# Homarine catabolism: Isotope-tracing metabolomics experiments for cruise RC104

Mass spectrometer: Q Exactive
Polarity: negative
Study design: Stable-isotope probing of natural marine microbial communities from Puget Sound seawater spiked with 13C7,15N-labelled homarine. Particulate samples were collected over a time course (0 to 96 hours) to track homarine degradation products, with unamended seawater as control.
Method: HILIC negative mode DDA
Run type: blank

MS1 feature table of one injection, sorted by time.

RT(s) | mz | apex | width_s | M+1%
1168 | 214.0807 | 1.2e5 | 7 | 14
1173 | 61.0167 | 1.1e5 | 9 | -
1174 | 214.0807 | 1.4e5 | 9 | -
1174 | 122.0347 | 1.2e5 | 10 | -
1176 | 61.9953 | 1.4e6 | 5 | -
1178 | 61.0007 | 1.2e5 | 14 | -
1182 | 61.0005 | 1.3e5 | 26 | -
1186 | 131.0351 | 1.0e5 | 22 | -
1189 | 145.0508 | 1.5e5 | 5 | 9
1191 | 61.0168 | 8.9e4 | 11 | -
1191 | 61.1150 | 8.5e4 | 10 | -
1192 | 76.9900 | 3.1e5 | 15 | -
1197 | 214.0809 | 1.1e5 | 24 | -
1201 | 212.0939 | 8.7e4 | 30 | -
1202 | 61.0006 | 1.1e5 | 9 | -
1205 | 131.0351 | 8.4e4 | 33 | -
1208 | 61.9870 | 7.2e5 | 20 | -
1212 | 75.9932 | 2.5e5 | 43 | -
1213 | 214.0802 | 1.3e5 | 17 | -
1218 | 76.9900 | 3.0e5 | 144 | -
1218 | 115.0751 | 1.0e5 | 341 | -
1222 | 145.0508 | 1.9e5 | 43 | -
1222 | 61.0006 | 1.2e5 | 15 | -
1226 | 61.0008 | 1.0e5 | 10 | -
1232 | 214.0803 | 1.2e5 | 25 | -
1235 | 61.9870 | 7.0e5 | 32 | -
1235 | 61.0004 | 1.3e5 | 9 | -
1235 | 212.0940 | 8.2e4 | 18 | -
1237 | 75.9933 | 2.4e5 | 14 | -
1243 | 214.0806 | 1.3e5 | 21 | -
1249 | 61.9870 | 6.7e5 | 13 | -
1249 | 61.0166 | 1.3e5 | 6 | -
1250 | 61.0168 | 1.2e5 | 10 | -
1250 | 131.0351 | 9.3e4 | 14 | -
1251 | 61.1149 | 9.2e4 | 17 | -
1252 | 94.9917 | 3.2e5 | 125 | -
1254 | 61.0004 | 1.1e5 | 4 | -
1261 | 214.0805 | 1.6e5 | 12 | 11
1261 | 61.0005 | 1.5e5 | 12 | -
1262 | 213.0742 | 2.1e5 | 534 | -
1263 | 61.9870 | 7.7e5 | 20 | -
1264 | 61.0167 | 1.4e5 | 14 | -
1265 | 214.0803 | 1.5e5 | 12 | 12
1265 | 141.0002 | 8.3e4 | 31 | -
1268 | 61.1150 | 1.2e5 | 14 | -
1271 | 141.0002 | 8.4e4 | 8 | -
1275 | 136.0504 | 2.6e5 | 46 | -
1275 | 131.0351 | 1.6e5 | 21 | -
1275 | 125.0344 | 1.2e5 | 34 | -
1275 | 97.0394 | 1.2e5 | 20 | -
1282 | 214.0807 | 1.7e5 | 15 | -
1284 | 61.9870 | 6.8e5 | 9 | -
1284 | 61.0004 | 1.4e5 | 10 | -
1285 | 61.0167 | 8.7e4 | 27 | -
1291 | 214.0805 | 1.2e5 | 9 | -
1294 | 61.0003 | 1.1e5 | 7 | -
1296 | 61.9870 | 6.5e5 | 11 | -
1301 | 61.0012 | 9.1e4 | 9 | -
1301 | 61.1150 | 8.3e4 | 11 | -
1307 | 61.9870 | 6.7e5 | 5 | -
1310 | 61.0007 | 1.4e5 | 3 | -
1311 | 214.0805 | 1.5e5 | 11 | -
1313 | 61.9870 | 7.6e5 | 9 | -
1316 | 61.1149 | 9.4e4 | 19 | -
1317 | 61.0005 | 1.6e5 | 25 | -
1317 | 172.9758 | 9.3e4 | 482 | -
1324 | 61.0167 | 1.0e5 | 5 | -
1325 | 131.0351 | 1.8e5 | 20 | -
1330 | 61.0167 | 1.3e5 | 10 | -
1336 | 61.9870 | 6.8e5 | 13 | -
1336 | 214.0808 | 1.5e5 | 11 | -
1336 | 61.0007 | 1.4e5 | 12 | -
1340 | 132.0555 | 4.4e5 | 94 | -
1340 | 214.0808 | 1.1e5 | 12 | 12
1345 | 61.0168 | 1.0e5 | 16 | -
1350 | 76.9900 | 3.2e5 | 22 | -
1356 | 131.0351 | 1.9e5 | 27 | -
1358 | 65.0132 | 2.7e5 | 77 | -
1360 | 214.0801 | 1.0e5 | 11 | -
1362 | 61.0008 | 9.4e4 | 6 | -
1364 | 214.0808 | 1.1e5 | 10 | -
1371 | 148.0505 | 3.8e5 | 49 | -
1371 | 61.0005 | 1.6e5 | 13 | -
1372 | 61.0167 | 1.7e5 | 12 | -
1374 | 214.0804 | 1.1e5 | 9 | -
1377 | 94.9917 | 5.4e5 | 92 | -
1378 | 131.0351 | 2.0e5 | 23 | -
1379 | 61.9870 | 6.3e5 | 12 | -
1383 | 61.0166 | 1.4e5 | 10 | -
1385 | 75.9932 | 3.5e5 | 140 | -
1386 | 61.0169 | 1.4e5 | 14 | -
1390 | 132.9831 | 8.5e5 | 527 | -
1390 | 190.9740 | 1.6e5 | 517 | -
1391 | 74.9925 | 2.8e6 | 580 | -
1395 | 65.0132 | 5.6e5 | 29 | -
1396 | 132.0555 | 7.1e5 | 43 | -
1396 | 107.0238 | 6.5e5 | 20 | -
1397 | 90.9700 | 3.0e6 | 582 | -
1397 | 75.9933 | 4.1e5 | 75 | -
1397 | 134.9807 | 2.0e5 | 536 | 18
